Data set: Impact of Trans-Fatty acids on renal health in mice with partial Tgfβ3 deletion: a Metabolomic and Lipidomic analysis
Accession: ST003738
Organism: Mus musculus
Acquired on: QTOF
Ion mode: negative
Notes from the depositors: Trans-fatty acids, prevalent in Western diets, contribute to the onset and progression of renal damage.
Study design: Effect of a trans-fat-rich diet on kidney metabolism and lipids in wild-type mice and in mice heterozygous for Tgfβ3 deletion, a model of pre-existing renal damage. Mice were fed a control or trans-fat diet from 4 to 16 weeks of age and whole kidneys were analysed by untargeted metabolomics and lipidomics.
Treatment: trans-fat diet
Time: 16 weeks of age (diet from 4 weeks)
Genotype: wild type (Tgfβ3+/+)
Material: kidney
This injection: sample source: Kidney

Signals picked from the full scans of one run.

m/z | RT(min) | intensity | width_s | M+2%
297.901 | 31.60 | 1.1e3 | 58 | -
203.889 | 31.60 | 1.1e3 | 14 | -
293.879 | 31.60 | 9.8e2 | 15 | -
392.884 | 31.62 | 1.0e3 | 28 | -
255.940 | 31.64 | 1.1e3 | 18 | -
303.862 | 31.64 | 9.8e2 | 14 | -
342.846 | 31.65 | 1.2e3 | 16 | -
258.982 | 31.65 | 1.2e3 | 46 | -
216.872 | 31.65 | 1.1e3 | 31 | -
470.838 | 31.65 | 1.0e3 | 26 | -
954.103 | 31.67 | 1.2e3 | 240 | -
888.116 | 31.67 | 1.2e3 | 375 | -
666.061 | 31.70 | 1.5e3 | 316 | -
596.008 | 31.70 | 1.4e3 | 301 | -
341.109 | 31.70 | 1.1e3 | 78 | -
281.951 | 31.70 | 1.0e3 | 23 | -
134.988 | 31.72 | 1.0e3 | 6 | -
180.915 | 31.74 | 2.0e3 | 10 | -
305.913 | 31.74 | 1.1e3 | 18 | -
129.975 | 31.74 | 1.0e3 | 41 | -
294.884 | 31.74 | 1.0e3 | 15 | -
738.949 | 31.75 | 1.0e3 | 46 | -
233.945 | 31.77 | 1.3e3 | 22 | -
144.922 | 31.77 | 1.1e3 | 11 | -
367.901 | 31.77 | 1.1e3 | 58 | -
439.814 | 31.77 | 9.8e2 | 8 | -
250.982 | 31.79 | 1.2e3 | 43 | -
344.979 | 31.80 | 1.0e3 | 37 | -
291.890 | 31.84 | 1.0e3 | 8 | -
295.992 | 31.85 | 1.4e3 | 7 | -
670.029 | 31.85 | 1.2e3 | 40 | -
372.899 | 31.85 | 1.1e3 | 38 | -
219.966 | 31.87 | 1.8e3 | 13 | -
376.948 | 31.87 | 1.2e3 | 35 | -
510.983 | 31.87 | 1.1e3 | 15 | -
1026.124 | 31.89 | 1.1e3 | 53 | -
445.831 | 31.89 | 1.0e3 | 10 | -
116.928 | 31.90 | 1.2e3 | 14 | -
392.885 | 31.90 | 1.1e3 | 29 | -
579.807 | 31.90 | 1.0e3 | 28 | -
88.933 | 31.92 | 1.1e3 | 9 | -
219.951 | 31.94 | 1.9e3 | 13 | -
1036.152 | 31.94 | 1.0e3 | 28 | -
556.813 | 31.94 | 9.8e2 | 43 | -
305.867 | 31.95 | 1.3e3 | 11 | -
393.172 | 31.95 | 9.8e2 | 26 | -
195.947 | 31.97 | 1.1e3 | 21 | -
233.937 | 32.00 | 1.2e3 | 8 | -
91.022 | 32.00 | 1.1e3 | 26 | -
624.798 | 32.09 | 1.0e3 | 33 | -
305.877 | 32.09 | 1.0e3 | 8 | -
236.928 | 32.10 | 1.4e3 | 86 | -
305.861 | 32.10 | 1.4e3 | 8 | -
187.888 | 32.10 | 1.2e3 | 103 | -
924.937 | 32.12 | 1.2e3 | 90 | -
950.945 | 32.14 | 9.8e2 | 110 | -
452.921 | 32.15 | 1.5e3 | 34 | -
294.953 | 32.15 | 1.4e3 | 174 | -
248.936 | 32.15 | 1.1e3 | 30 | -
123.006 | 32.15 | 1.0e3 | 9 | -
226.966 | 32.17 | 2.4e3 | 643 | -
188.933 | 32.17 | 2.3e3 | 18 | -
598.851 | 32.17 | 1.6e3 | 39 | -
439.888 | 32.17 | 1.3e3 | 50 | -
250.145 | 32.17 | 1.2e3 | 42 | -
446.905 | 32.17 | 1.1e3 | 34 | -
520.908 | 32.19 | 1.4e3 | 42 | -
362.944 | 32.19 | 1.2e3 | 95 | -
371.900 | 32.19 | 1.2e3 | 47 | -
357.922 | 32.19 | 1.0e3 | 35 | -
532.866 | 32.22 | 1.0e3 | 29 | -
384.935 | 32.24 | 1.9e3 | 48 | -
814.765 | 32.24 | 9.9e2 | 34 | -
316.948 | 32.25 | 2.9e3 | 40 | -
188.946 | 32.25 | 2.6e3 | 18 | -
464.878 | 32.25 | 1.4e3 | 32 | -
393.894 | 32.30 | 1.0e3 | 28 | -
148.940 | 32.32 | 1.7e3 | 28 | -
666.836 | 32.32 | 1.4e3 | 44 | -
610.807 | 32.34 | 1.9e3 | 35 | -
262.911 | 32.34 | 1.4e3 | 195 | -
588.895 | 32.34 | 1.2e3 | 32 | -
734.823 | 32.34 | 1.1e3 | 34 | -
186.887 | 32.34 | 1.1e3 | 67 | -
276.961 | 32.34 | 1.0e3 | 47 | -
466.875 | 32.34 | 9.9e2 | 28 | -
462.879 | 32.35 | 2.2e3 | 56 | -
746.781 | 32.35 | 1.3e3 | 36 | -
824.726 | 32.35 | 1.0e3 | 30 | -
474.835 | 32.39 | 3.4e3 | 34 | -
148.917 | 32.39 | 3.1e3 | 32 | -
188.942 | 32.39 | 2.5e3 | 12 | -
530.866 | 32.39 | 1.5e3 | 95 | -
795.720 | 32.39 | 1.0e3 | 34 | -
544.818 | 32.40 | 1.8e3 | 31 | -
342.854 | 32.42 | 2.9e3 | 28 | -
147.893 | 32.42 | 2.7e3 | 48 | -
680.792 | 32.42 | 1.5e3 | 29 | -
690.753 | 32.42 | 1.2e3 | 29 | -
214.912 | 32.42 | 1.0e3 | 17 | -
196.921 | 32.42 | 1.0e3 | 34 | -
682.787 | 32.42 | 9.8e2 | 21 | -
678.794 | 32.44 | 1.5e3 | 34 | -
106.926 | 32.44 | 1.5e3 | 25 | -
104.996 | 32.44 | 1.0e3 | 35 | -
398.886 | 32.45 | 1.9e3 | 45 | -
330.897 | 32.45 | 1.8e3 | 34 | -
744.780 | 32.45 | 1.3e3 | 46 | -
339.865 | 32.45 | 1.2e3 | 20 | -
458.861 | 32.47 | 1.4e3 | 84 | -
748.778 | 32.47 | 1.0e3 | 28 | -
154.990 | 32.49 | 1.2e3 | 18 | -
344.859 | 32.49 | 1.2e3 | 46 | -
194.924 | 32.50 | 3.3e3 | 44 | -
260.916 | 32.50 | 2.4e3 | 42 | -
612.806 | 32.50 | 1.5e3 | 28 | -
758.738 | 32.50 | 1.1e3 | 26 | -
546.815 | 32.50 | 1.1e3 | 23 | -
353.898 | 32.52 | 1.4e3 | 45 | -
202.858 | 32.52 | 1.1e3 | 22 | -
185.946 | 32.52 | 1.1e3 | 30 | -
206.874 | 32.52 | 1.0e3 | 20 | -
594.837 | 32.52 | 9.8e2 | 37 | -
676.793 | 32.54 | 1.7e3 | 76 | -
408.843 | 32.54 | 1.6e3 | 34 | -
88.945 | 32.54 | 1.4e3 | 34 | -
140.995 | 32.54 | 1.2e3 | 105 | -
528.852 | 32.54 | 1.1e3 | 23 | -
622.765 | 32.55 | 1.4e3 | 24 | -
392.897 | 32.55 | 1.0e3 | 13 | -
560.978 | 32.57 | 1.6e3 | 37 | -
483.855 | 32.57 | 1.5e3 | 23 | -
672.780 | 32.57 | 1.3e3 | 35 | -
810.962 | 32.57 | 1.0e3 | 15 | -
116.986 | 32.57 | 1.0e3 | 10 | -
217.952 | 32.59 | 2.8e3 | 33 | -
326.877 | 32.59 | 1.9e3 | 23 | -
224.996 | 32.59 | 1.3e3 | 34 | -
460.984 | 32.59 | 1.2e3 | 45 | -
349.903 | 32.60 | 3.0e3 | 19 | -
658.803 | 32.60 | 1.3e3 | 15 | -
688.758 | 32.60 | 1.2e3 | 71 | -
143.949 | 32.60 | 1.2e3 | 18 | -
274.993 | 32.60 | 1.1e3 | 25 | -
756.738 | 32.60 | 1.1e3 | 30 | -
670.778 | 32.60 | 1.1e3 | 34 | -
182.946 | 32.60 | 1.0e3 | 28 | -
191.931 | 32.62 | 3.1e3 | 81 | -
335.862 | 32.62 | 2.5e3 | 16 | -
540.820 | 32.62 | 2.3e3 | 65 | -
334.867 | 32.62 | 1.9e3 | 11 | -
608.806 | 32.62 | 1.8e3 | 83 | -
510.980 | 32.62 | 1.6e3 | 13 | -
618.767 | 32.62 | 1.4e3 | 18 | -
754.736 | 32.62 | 1.3e3 | 25 | -
56.964 | 32.62 | 1.3e3 | 21 | -
56.943 | 32.62 | 1.2e3 | 76 | -
686.751 | 32.62 | 1.2e3 | 27 | -
395.898 | 32.62 | 1.1e3 | 50 | -
144.958 | 32.64 | 2.8e3 | 89 | -
404.846 | 32.64 | 2.7e3 | 13 | -
512.872 | 32.64 | 1.9e3 | 15 | -
254.987 | 32.64 | 1.9e3 | 33 | -
481.855 | 32.64 | 1.8e3 | 10 | -
610.975 | 32.64 | 1.5e3 | 48 | -
471.837 | 32.64 | 1.4e3 | 15 | -
70.999 | 32.64 | 1.3e3 | 53 | -
410.987 | 32.64 | 1.2e3 | 8 | -
257.919 | 32.64 | 1.2e3 | 23 | -
474.980 | 32.64 | 1.1e3 | 44 | -
968.004 | 32.65 | 3.3e3 | 209 | -
143.943 | 32.65 | 1.4e3 | 8 | -
174.998 | 32.65 | 1.3e3 | 38 | -
218.922 | 32.65 | 1.0e3 | 23 | -
333.077 | 32.67 | 3.0e3 | 8 | -
137.024 | 32.67 | 2.1e3 | 7 | -
241.051 | 32.67 | 1.8e3 | 7 | -
129.936 | 32.67 | 1.7e3 | 103 | -
128.932 | 32.67 | 1.5e3 | 116 | -
149.023 | 32.67 | 1.3e3 | 5 | -
358.986 | 32.67 | 1.1e3 | 6 | -
842.947 | 32.67 | 1.1e3 | 94 | -
412.983 | 32.67 | 1.0e3 | 45 | -
188.940 | 32.69 | 3.1e3 | 23 | -
227.071 | 32.69 | 2.2e3 | 7 | -
135.045 | 32.69 | 2.1e3 | 5 | -
304.983 | 32.69 | 1.6e3 | 54 | -
354.980 | 32.69 | 1.5e3 | 43 | -
494.032 | 32.69 | 1.5e3 | 6 | -
255.066 | 32.69 | 1.4e3 | 5 | -
660.971 | 32.69 | 1.2e3 | 41 | -
344.863 | 32.69 | 1.0e3 | 13 | -
466.036 | 32.70 | 3.4e3 | 8 | -
276.896 | 32.70 | 2.1e3 | 15 | -
115.991 | 32.70 | 2.1e3 | 35 | -
424.984 | 32.70 | 1.4e3 | 22 | -
374.988 | 32.70 | 1.4e3 | 33 | -
303.913 | 32.70 | 1.2e3 | 24 | -
363.883 | 32.70 | 1.2e3 | 21 | -
212.047 | 32.70 | 1.2e3 | 6 | -
